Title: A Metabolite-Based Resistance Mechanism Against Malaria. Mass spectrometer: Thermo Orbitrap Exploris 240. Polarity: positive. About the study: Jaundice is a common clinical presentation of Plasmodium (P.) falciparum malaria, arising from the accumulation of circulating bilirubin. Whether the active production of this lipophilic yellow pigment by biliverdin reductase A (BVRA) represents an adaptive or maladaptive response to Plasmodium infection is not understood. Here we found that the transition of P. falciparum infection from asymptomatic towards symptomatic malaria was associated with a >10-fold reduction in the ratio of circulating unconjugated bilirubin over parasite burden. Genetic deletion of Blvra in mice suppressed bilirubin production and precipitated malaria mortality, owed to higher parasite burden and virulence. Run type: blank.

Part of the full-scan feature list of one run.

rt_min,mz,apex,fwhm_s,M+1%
0.77,398.289,4.3e4,7,-
0.79,294.242,1.1e5,6,-
0.79,249.169,1.1e5,7,-
0.79,323.221,1.1e5,5,-
0.79,338.232,1.1e5,5,-
0.79,307.226,1.0e5,6,-
0.79,330.263,1.0e5,5,-
0.79,397.257,1.0e5,5,-
0.79,414.284,9.9e4,6,-
0.79,280.263,9.8e4,6,-
0.79,311.221,9.8e4,6,-
0.79,285.184,9.6e4,6,-
0.79,319.190,9.3e4,5,-
0.79,324.253,8.8e4,5,-
0.79,658.540,8.6e4,4,-
0.79,360.237,8.5e4,9,-
0.79,309.206,8.3e4,5,-
0.79,349.294,8.2e4,5,-
0.79,313.237,8.0e4,4,-
0.79,290.159,8.0e4,6,-
0.79,277.179,7.9e4,6,-
0.79,301.179,7.5e4,5,-
0.79,374.253,7.5e4,8,-
0.79,394.180,7.5e4,5,-
0.79,269.190,7.4e4,6,-
0.79,402.284,7.4e4,7,-
0.79,298.274,7.4e4,7,-
0.79,426.305,7.4e4,6,-
0.79,384.274,7.3e4,6,-
0.79,285.205,7.3e4,5,-
0.79,339.216,7.2e4,5,-
0.79,354.227,7.2e4,5,-
0.79,349.198,7.2e4,4,-
0.79,320.279,7.1e4,5,-
0.79,269.174,7.1e4,6,-
0.79,278.247,6.9e4,4,-
0.79,484.383,6.8e4,5,-
0.79,358.294,6.8e4,6,-
0.79,340.248,6.8e4,6,-
0.79,291.195,6.8e4,4,-
0.79,335.220,6.6e4,5,-
0.79,440.321,6.5e4,5,-
0.79,432.294,6.4e4,5,-
0.79,407.211,6.4e4,4,-
0.79,295.226,6.3e4,5,-
0.79,440.357,6.0e4,6,-
0.79,344.279,5.9e4,5,-
0.79,368.264,5.9e4,8,-
0.79,375.149,5.8e4,4,-
0.79,418.352,5.8e4,6,-
0.79,350.268,5.8e4,5,-
0.79,293.211,5.7e4,4,-
0.79,301.216,5.6e4,5,-
0.79,328.248,5.5e4,6,-
0.79,273.184,5.5e4,4,-
0.79,353.268,5.5e4,4,-
0.79,269.211,5.5e4,6,-
0.79,369.262,5.5e4,4,-
0.79,318.190,5.4e4,7,-
0.79,255.210,5.4e4,4,-
0.79,301.164,5.2e4,4,-
0.79,362.289,5.2e4,5,-
0.79,410.347,5.1e4,5,-
0.79,335.183,5.0e4,4,-
0.79,342.263,5.0e4,6,-
0.79,339.252,4.9e4,4,-
0.79,372.310,4.7e4,6,-
0.79,213.148,4.6e4,5,-
0.79,249.184,4.6e4,4,-
0.79,430.315,4.3e4,5,-
0.79,297.206,4.3e4,6,-
0.79,454.373,4.2e4,5,-
0.79,341.267,4.2e4,5,-
0.79,334.185,4.2e4,6,-
0.79,400.341,4.1e4,10,-
0.79,305.247,4.1e4,5,-
0.79,333.205,3.6e4,4,-
0.79,275.236,3.5e4,4,-
0.79,89.059,3.3e4,6,-
0.80,327.216,8.3e4,4,-
0.80,352.132,8.2e4,4,-
0.80,382.258,7.3e4,6,-
0.80,313.200,7.0e4,6,-
0.80,271.190,7.0e4,4,-
0.80,382.279,7.0e4,5,-
0.80,386.253,6.4e4,6,-
0.80,342.227,6.3e4,6,-
0.80,267.195,6.1e4,4,-
0.80,302.232,6.1e4,6,-
0.80,370.258,6.0e4,6,-
0.80,283.190,5.8e4,6,-
0.80,317.210,5.7e4,4,-
0.80,352.284,5.6e4,4,-
0.80,338.268,5.3e4,4,-
0.80,253.179,5.3e4,4,-
0.80,241.143,5.1e4,6,-
0.80,398.253,4.9e4,6,-
0.80,359.182,4.7e4,4,-
0.80,326.232,4.5e4,5,-
0.80,386.326,4.5e4,9,-
0.80,370.222,4.3e4,5,-
0.80,388.305,3.8e4,6,-
0.80,304.175,3.8e4,7,-
0.80,354.263,3.7e4,5,-
0.80,300.216,3.7e4,6,-
0.80,366.300,3.5e4,5,-
0.80,394.316,2.9e4,6,-
0.82,386.362,6.1e4,5,-
0.82,366.263,5.6e4,8,-
0.82,297.169,2.8e4,5,-
0.83,360.201,1.1e5,4,-
0.83,400.269,8.8e4,6,-
0.83,372.237,8.5e4,6,-
0.83,361.190,8.3e4,5,-
0.83,214.180,8.0e4,4,-
0.83,253.143,6.8e4,4,-
0.83,276.138,6.8e4,5,-
0.83,324.238,6.7e4,4,-
0.83,426.269,6.7e4,4,-
0.83,355.211,6.4e4,4,-
0.83,377.193,5.9e4,5,-
0.83,227.127,5.8e4,5,-
0.83,358.222,5.7e4,5,-
0.83,368.279,5.5e4,6,-
0.83,231.159,5.4e4,8,-
0.83,370.279,5.3e4,5,-
0.83,346.258,5.0e4,6,-
0.83,368.242,4.7e4,5,-
0.83,244.154,4.5e4,6,-
0.83,314.196,4.5e4,4,-
0.83,400.378,4.4e4,5,-
0.83,274.201,4.3e4,6,-
0.83,442.388,4.3e4,5,-
0.83,360.274,4.3e4,5,-
0.83,316.175,4.2e4,4,-
0.83,402.248,3.9e4,4,-
0.83,258.170,3.5e4,5,-
0.83,211.133,3.5e4,4,-
0.83,340.356,3.4e4,5,-
0.85,288.180,9.5e4,5,-
0.85,470.295,7.1e4,4,-
0.85,200.164,7.1e4,4,-
0.85,354.284,5.0e4,8,-
0.85,358.367,4.6e4,4,-
0.85,98.094,4.4e4,4,-
0.85,292.227,3.5e4,5,-
0.85,286.164,3.5e4,4,-
0.85,270.315,3.2e4,5,-
0.85,287.154,3.1e4,5,-
0.85,131.118,2.9e4,5,-
0.86,294.279,7.0e4,4,-
0.86,212.164,6.5e4,4,-
0.86,312.326,5.4e4,4,-
0.86,115.086,3.7e4,4,-
0.88,346.222,5.6e4,6,-
0.88,136.062,5.3e4,5,-
0.88,338.253,5.2e4,6,-
0.88,304.133,4.9e4,6,-
0.91,326.217,7.9e4,6,-
0.91,452.321,5.4e4,58,-
0.91,215.125,5.2e4,7,-
0.92,175.096,1.1e5,5,-
0.92,226.012,1.1e5,12,-
0.92,356.264,1.1e5,6,-
0.92,170.096,8.8e4,7,-
0.94,130.086,6.1e4,13,-
0.94,104.070,5.9e4,20,-
0.95,178.122,9.8e4,3,-
0.97,139.988,8.1e4,11,-
0.97,73.076,7.2e4,7,-
0.97,129.102,6.6e4,8,-
0.97,134.117,4.4e4,7,-
0.97,172.169,4.3e4,6,-
0.97,306.891,4.1e4,6,-
0.97,125.071,4.0e4,6,-
0.97,170.128,3.9e4,6,-
0.97,175.954,3.4e4,9,-
0.97,186.956,3.0e4,4,-
0.97,177.102,3.0e4,4,-
0.97,94.065,3.0e4,11,-
0.97,180.102,2.9e4,11,-
0.97,182.128,2.7e4,3,-
0.97,222.148,2.5e4,7,-
0.97,145.954,2.5e4,6,-
0.97,114.055,2.3e4,11,-
0.99,303.883,6.7e4,8,-
0.99,113.071,4.6e4,3,-
0.99,95.060,4.2e4,3,-
0.99,159.113,2.9e4,7,-
0.99,75.055,2.5e4,17,-
0.99,117.066,2.1e4,6,-
1.00,285.908,2.5e4,7,-
1.00,216.981,2.3e4,11,-
1.00,284.910,2.3e4,8,-
1.00,110.060,2.3e4,15,-
1.00,168.113,1.3e4,7,-
1.00,283.190,1.0e4,18,-
1.02,221.169,4.4e4,8,32
1.02,196.154,4.4e4,8,-
1.02,139.119,2.9e4,15,-
